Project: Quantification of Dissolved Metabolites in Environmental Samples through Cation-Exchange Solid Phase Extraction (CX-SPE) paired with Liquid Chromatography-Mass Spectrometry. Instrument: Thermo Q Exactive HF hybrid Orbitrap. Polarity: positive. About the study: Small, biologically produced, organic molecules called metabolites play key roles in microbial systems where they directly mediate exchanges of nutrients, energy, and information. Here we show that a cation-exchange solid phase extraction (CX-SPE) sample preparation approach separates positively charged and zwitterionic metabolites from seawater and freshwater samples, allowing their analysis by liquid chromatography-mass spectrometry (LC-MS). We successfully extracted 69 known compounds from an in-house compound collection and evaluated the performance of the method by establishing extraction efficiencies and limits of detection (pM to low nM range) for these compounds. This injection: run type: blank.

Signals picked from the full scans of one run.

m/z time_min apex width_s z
87.092 11.14 3.8e5 6 -
62.061 11.20 3.3e5 367 -
87.092 11.27 4.2e5 7 -
73.077 11.27 3.6e5 13 -
91.030 11.33 1.9e5 163 -
353.056 11.40 1.9e6 20 1
397.020 11.40 1.5e5 22 1
375.037 11.41 3.6e5 19 1
87.092 11.52 5.2e5 5 1
111.092 11.52 2.9e5 6 -
100.113 11.72 1.2e5 621 -
130.159 11.77 1.9e5 86 1
87.092 11.93 4.5e5 5 1
60.058 12.57 4.8e5 53 -
179.035 12.63 1.6e5 297 -
371.187 12.65 1.2e5 11 -
372.190 12.66 9.2e5 12 -
399.128 12.66 2.2e5 11 -
377.146 12.68 1.3e6 12 -
376.142 12.68 1.8e5 12 -
60.058 12.70 4.8e5 4 -
60.058 12.76 5.1e5 7 -
167.023 12.78 2.2e5 12 1
189.005 12.79 3.6e5 13 1
173.031 12.79 2.6e5 13 -
228.997 12.79 1.4e5 13 -
216.995 12.79 1.4e5 13 -
60.058 12.88 4.5e5 4 -
87.092 12.94 1.9e5 7 -
60.058 13.09 4.8e5 29 -
101.071 13.37 1.7e5 27 -
128.954 13.45 2.5e6 113 1
62.982 13.48 3.7e5 284 -
87.092 13.55 1.5e5 6 -
144.928 13.58 2.6e5 113 -
234.918 13.60 2.8e5 105 -
168.946 13.62 2.1e5 110 -
87.092 13.73 2.1e5 4 -
111.092 13.93 2.4e5 6 -
87.092 13.94 1.2e6 4 -
73.077 13.94 8.4e5 6 -
101.071 13.94 3.9e5 10 1
85.077 13.94 2.6e5 5 -
97.077 13.94 2.4e5 7 -
60.045 14.01 1.3e6 193 -
60.058 14.04 4.8e5 45 -
274.910 14.06 1.5e5 88 -
60.058 14.36 5.1e5 15 -
246.965 14.37 4.4e5 14 1
319.107 14.37 4.0e5 15 1
268.947 14.37 2.0e5 14 1
287.991 14.37 1.8e5 13 1
60.058 14.42 4.7e5 14 -
156.948 14.62 1.8e5 14 -
60.058 14.65 4.6e5 7 -
204.913 14.73 2.0e5 19 -
60.058 14.88 5.7e5 14 -
137.983 14.89 2.3e5 14 -
215.081 14.91 1.4e6 10 -
220.916 14.91 1.3e5 27 -
257.933 14.94 1.4e5 16 -
183.965 14.96 1.4e5 26 -
270.148 14.97 2.1e6 20 1
262.888 14.97 8.7e5 22 -
142.939 14.97 8.5e5 33 -
382.837 14.97 3.5e5 19 -
354.026 15.04 1.6e5 44 1
284.870 15.05 2.7e5 34 -
60.058 15.09 5.0e5 13 -
306.852 15.09 1.4e5 28 -
164.921 15.12 9.0e5 94 -
204.913 15.12 2.6e5 390 -
60.058 15.38 5.4e5 17 -
62.061 15.58 2.2e5 83 -
60.058 15.97 5.7e5 28 -
101.071 16.26 1.7e5 40 -
62.061 16.97 1.5e5 233 -
60.045 17.07 1.6e6 179 -
60.058 17.07 6.1e5 75 -
60.058 17.91 5.9e5 118 -
60.058 19.33 6.0e5 8 -
87.092 19.33 3.4e5 4 -
117.114 19.33 2.4e5 207 -
60.058 19.55 5.7e5 14 -
87.092 19.56 3.6e5 4 -
144.928 20.94 2.3e5 381 -
97.992 21.08 1.7e5 368 -
97.992 21.31 1.7e5 13 -
179.035 21.34 1.9e5 241 -
60.064 21.37 1.9e6 795 -
60.058 21.37 6.1e5 104 -
62.982 21.37 3.9e5 388 -
74.061 21.37 1.9e5 662 -
62.061 21.37 1.4e5 43 -
139.018 21.42 2.1e5 336 -
128.954 21.44 2.9e6 372 -
234.918 21.44 3.9e5 239 -
274.910 21.44 2.1e5 217 -
168.946 21.46 2.8e5 308 -
97.992 21.47 1.7e5 9 -
60.058 21.49 6.1e5 7 -
87.092 21.52 7.3e6 4 -
85.077 21.52 4.5e6 3 -
111.092 21.52 4.2e6 4 -
126.103 21.52 1.7e6 4 -
97.076 21.52 1.5e6 4 -
103.087 21.52 1.4e6 4 -
70.066 21.52 1.1e6 4 -
113.108 21.52 9.2e5 3 -
109.076 21.52 8.2e5 4 -
88.076 21.52 6.3e5 5 -
99.092 21.52 5.2e5 4 -
100.087 21.52 5.1e5 4 -
84.056 21.52 5.0e5 3 -
117.103 21.52 4.9e5 4 -
115.087 21.52 4.7e5 4 -
127.087 21.52 4.6e5 4 -
89.071 21.52 4.5e5 4 -
142.098 21.52 4.4e5 4 -
126.066 21.52 4.0e5 3 -
119.082 21.52 4.0e5 7 -
151.098 21.52 3.6e5 4 -
96.056 21.52 3.6e5 3 -
128.082 21.52 3.6e5 4 -
154.098 21.52 3.5e5 3 -
101.108 21.52 3.5e5 6 -
138.103 21.52 3.4e5 4 -
129.102 21.52 3.0e5 5 -
76.040 21.52 2.7e5 4 -
165.114 21.52 2.2e5 4 -
141.102 21.52 1.6e5 4 -
123.092 21.52 1.6e5 5 -
144.077 21.52 1.5e5 4 -
131.082 21.52 1.3e5 4 -
73.077 21.54 1.7e6 4 -
86.061 21.54 3.4e5 4 -
95.050 21.54 2.2e5 20 -
